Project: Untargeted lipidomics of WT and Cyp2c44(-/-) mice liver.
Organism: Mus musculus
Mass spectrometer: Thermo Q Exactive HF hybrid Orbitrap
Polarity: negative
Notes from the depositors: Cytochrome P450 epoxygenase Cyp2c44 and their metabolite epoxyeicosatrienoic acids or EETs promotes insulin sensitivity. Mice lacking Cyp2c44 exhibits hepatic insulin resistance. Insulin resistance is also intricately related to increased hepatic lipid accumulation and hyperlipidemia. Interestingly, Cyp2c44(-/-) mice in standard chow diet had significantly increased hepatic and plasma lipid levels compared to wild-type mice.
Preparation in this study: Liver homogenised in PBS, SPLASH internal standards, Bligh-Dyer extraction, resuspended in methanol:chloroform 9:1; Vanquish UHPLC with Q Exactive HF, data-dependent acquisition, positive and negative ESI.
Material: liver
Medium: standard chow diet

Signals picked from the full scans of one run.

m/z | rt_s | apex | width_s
1554.0680 | 491 | 2.0e5 | 7
200.1432 | 491 | 2.0e5 | 7
890.1038 | 491 | 1.7e5 | 6
357.3014 | 491 | 1.3e5 | 4
809.5533 | 491 | 1.3e5 | 7
214.3805 | 492 | 7.9e5 | 6
1516.0384 | 492 | 5.4e5 | 7
214.3872 | 492 | 5.2e5 | 6
206.1372 | 492 | 4.7e5 | 6
214.6313 | 492 | 4.2e5 | 6
220.8843 | 492 | 3.8e5 | 6
857.9798 | 492 | 3.4e5 | 6
206.1434 | 492 | 3.2e5 | 6
673.5066 | 492 | 2.8e5 | 4
721.4837 | 492 | 2.7e5 | 6
214.6379 | 492 | 2.6e5 | 6
815.5250 | 492 | 2.4e5 | 4
220.8912 | 492 | 2.4e5 | 6
206.3880 | 492 | 2.3e5 | 7
697.4816 | 492 | 2.1e5 | 4
824.9832 | 492 | 2.0e5 | 9
221.1351 | 492 | 1.9e5 | 6
1493.0421 | 492 | 1.8e5 | 4
893.5352 | 492 | 1.8e5 | 9
206.3941 | 492 | 1.5e5 | 9
925.5062 | 492 | 1.3e5 | 4
794.5347 | 493 | 1.6e6 | 4
813.5276 | 493 | 1.4e6 | 3
766.5028 | 493 | 8.7e5 | 4
602.4826 | 493 | 7.9e5 | 4
806.5361 | 493 | 4.4e5 | 6
780.5219 | 493 | 4.2e5 | 6
535.5104 | 493 | 2.8e5 | 7
695.4676 | 493 | 2.5e5 | 4
565.5192 | 493 | 2.4e5 | 6
319.2284 | 493 | 1.9e5 | 6
870.5859 | 493 | 1.4e5 | 4
909.5505 | 494 | 8.8e5 | 8
1582.1042 | 494 | 8.0e5 | 6
770.5040 | 494 | 6.8e5 | 5
